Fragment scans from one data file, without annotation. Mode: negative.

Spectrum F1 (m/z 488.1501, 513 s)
mz,intensity
160.842,7
453.182,11
488.151,100

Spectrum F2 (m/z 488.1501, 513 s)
mz,intensity
160.842,7
453.181,11
488.151,100

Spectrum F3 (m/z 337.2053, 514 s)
mz,intensity
96.960,8
316.983,5
337.206,100

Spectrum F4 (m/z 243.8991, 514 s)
mz,intensity
61.988,100
197.907,48
243.899,77

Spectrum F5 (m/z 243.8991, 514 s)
mz,intensity
61.988,100
197.906,48
243.899,82

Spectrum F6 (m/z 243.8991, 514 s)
mz,intensity
61.988,100
197.906,49
243.899,85

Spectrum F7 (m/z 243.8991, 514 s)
mz,intensity
61.988,100
197.907,47
243.899,74

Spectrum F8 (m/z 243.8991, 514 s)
mz,intensity
61.988,100
197.907,45
243.899,75

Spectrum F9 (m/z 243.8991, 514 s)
mz,intensity
61.988,100
197.906,47
243.899,78

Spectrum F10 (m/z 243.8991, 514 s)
mz,intensity
61.988,100
197.906,47
243.899,74

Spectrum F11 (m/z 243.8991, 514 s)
mz,intensity
61.988,100
197.906,47
243.899,75

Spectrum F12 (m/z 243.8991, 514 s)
mz,intensity
61.988,100
197.907,48
243.899,83

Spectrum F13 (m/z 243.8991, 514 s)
mz,intensity
61.988,100
197.906,48
243.899,78

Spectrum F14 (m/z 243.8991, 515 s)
mz,intensity
240.902,2
241.899,2
243.899,100

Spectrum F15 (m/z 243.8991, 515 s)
mz,intensity
61.988,100
197.906,49
243.899,83

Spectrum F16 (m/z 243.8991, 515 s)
mz,intensity
61.988,100
197.906,48
243.899,74

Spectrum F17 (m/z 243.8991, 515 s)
mz,intensity
61.988,100
197.906,51
243.899,86

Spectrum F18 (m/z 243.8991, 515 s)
mz,intensity
61.988,100
197.907,48
243.899,77

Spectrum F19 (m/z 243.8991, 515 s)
mz,intensity
61.988,100
197.906,48
243.899,86

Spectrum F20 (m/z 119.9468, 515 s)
mz,intensity
119.947,100

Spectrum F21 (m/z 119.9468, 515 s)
mz,intensity
61.988,100

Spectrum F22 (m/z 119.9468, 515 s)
mz,intensity
61.988,100

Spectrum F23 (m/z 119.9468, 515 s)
mz,intensity
61.988,100

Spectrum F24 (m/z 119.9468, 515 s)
mz,intensity
61.988,100

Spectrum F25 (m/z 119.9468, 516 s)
mz,intensity
61.988,100

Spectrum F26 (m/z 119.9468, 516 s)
mz,intensity
61.988,100

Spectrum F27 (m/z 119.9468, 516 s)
mz,intensity
61.988,100

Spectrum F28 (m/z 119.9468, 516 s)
mz,intensity
61.988,100

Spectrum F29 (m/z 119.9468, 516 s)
mz,intensity
61.988,100

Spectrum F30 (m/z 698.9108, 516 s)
mz,intensity
698.911,100
